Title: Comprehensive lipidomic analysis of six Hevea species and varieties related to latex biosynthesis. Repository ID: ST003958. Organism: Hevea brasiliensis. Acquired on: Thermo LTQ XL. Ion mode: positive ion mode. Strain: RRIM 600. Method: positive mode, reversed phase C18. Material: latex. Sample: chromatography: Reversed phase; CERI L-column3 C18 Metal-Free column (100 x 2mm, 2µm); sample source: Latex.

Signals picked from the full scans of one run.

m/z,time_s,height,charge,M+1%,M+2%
1003.3,970,3.5e3,1,58,-
792.2,971,4.5e3,-,-,-
596.2,972,2.6e3,-,-,-
919.6,973,4.7e3,-,-,-
427.2,973,3.0e3,-,-,-
767.3,973,2.9e3,-,-,-
430.0,973,2.2e3,-,-,-
707.4,975,4.7e3,-,-,-
841.4,975,4.2e3,-,-,-
209.1,975,4.1e3,-,-,-
858.5,975,3.1e3,-,-,-
886.5,977,5.1e3,-,-,-
884.2,977,3.1e3,-,-,-
751.6,981,3.5e3,-,-,-
312.1,981,1.3e3,-,-,-
815.5,981,3.9e3,-,-,-
1182.8,982,4.8e3,-,-,-
219.2,982,4.2e3,-,-,-
203.1,982,2.2e3,-,-,-
810.6,984,4.7e3,-,-,-
341.1,986,5.5e3,-,-,-
249.1,986,2.1e3,-,-,-
1183.8,987,5.0e3,-,-,-
221.1,987,3.5e3,-,-,-
349.2,987,2.0e3,-,-,-
504.1,987,1.8e3,-,-,-
281.1,989,3.6e3,-,-,-
209.1,989,2.7e3,-,-,-
687.2,989,2.7e3,-,-,-
299.1,991,5.2e3,-,-,-
519.2,998,4.6e3,-,-,-
762.3,998,4.2e3,-,-,-
516.4,1001,5.8e3,-,-,-
341.1,1013,5.8e3,-,-,-
1129.9,1013,5.8e3,-,-,-
883.6,1013,4.4e3,-,-,-
737.2,1013,4.3e3,-,-,-
714.5,1013,3.3e3,-,-,-
884.3,1013,2.7e3,-,-,-
225.0,1013,2.4e3,-,-,-
1038.5,1013,1.9e3,-,-,-
791.4,1016,2.5e3,-,-,-
297.1,1016,2.4e3,-,-,-
1254.8,1024,4.5e3,-,-,-
445.1,1028,5.7e3,-,-,-
219.2,1039,3.0e3,-,-,-
758.6,1043,4.3e3,-,-,-
638.6,1046,4.2e3,-,-,-
349.2,1046,3.1e3,-,-,-
687.2,1046,3.4e3,-,-,-
430.1,1049,1.9e3,-,-,-
623.4,1049,5.4e3,-,-,-
813.2,1049,2.5e3,-,-,-
639.2,1050,3.2e3,-,-,-
249.1,1054,2.2e3,-,-,-
203.1,1058,1.9e3,-,-,-
341.1,1063,5.7e3,-,-,-
698.2,1063,4.8e3,-,-,-
532.3,1063,3.5e3,-,-,-
580.5,1063,3.2e3,-,-,-
209.1,1067,4.0e3,-,-,-
808.2,1067,3.5e3,-,-,-
812.6,1067,3.1e3,-,-,-
699.5,1067,2.9e3,-,-,-
596.2,1071,2.7e3,-,-,-
841.4,1071,2.2e3,-,-,-
885.6,1075,3.8e3,-,-,-
1004.3,1075,3.1e3,-,-,-
487.3,1079,2.7e3,-,-,-
790.4,1086,4.4e3,-,-,-
1003.3,1086,4.3e3,-,-,-
297.1,1086,3.6e3,-,-,-
1146.6,1090,2.6e3,-,-,-
597.3,1090,2.3e3,-,-,-
1223.9,1092,4.3e3,-,-,-
519.2,1093,4.7e3,-,-,-
748.6,1093,3.4e3,-,-,-
687.2,1095,3.5e3,-,-,-
249.1,1095,2.1e3,-,-,-
223.1,1098,4.9e3,-,-,-
884.3,1098,3.5e3,-,-,-
760.6,1100,5.4e3,-,-,-
1000.5,1105,4.1e3,-,-,-
219.2,1105,3.9e3,-,-,-
1214.7,1105,3.7e3,-,-,-
814.6,1110,3.2e3,-,-,-
219.2,1118,3.8e3,-,-,-
331.2,1126,3.2e3,-,-,-
205.2,1126,1.9e3,-,-,-
701.5,1138,4.7e3,-,-,-
221.1,1142,3.8e3,-,-,-
1146.5,1142,2.5e3,-,-,-
645.5,1150,6.0e3,-,-,-
249.1,1150,3.8e3,-,-,-
667.5,1150,3.5e3,-,-,-
349.2,1150,3.1e3,-,-,-
401.1,1154,3.7e3,-,-,-
1260.6,1154,2.6e3,-,-,-
597.3,1154,1.9e3,-,-,-
327.2,1158,3.1e3,-,-,-
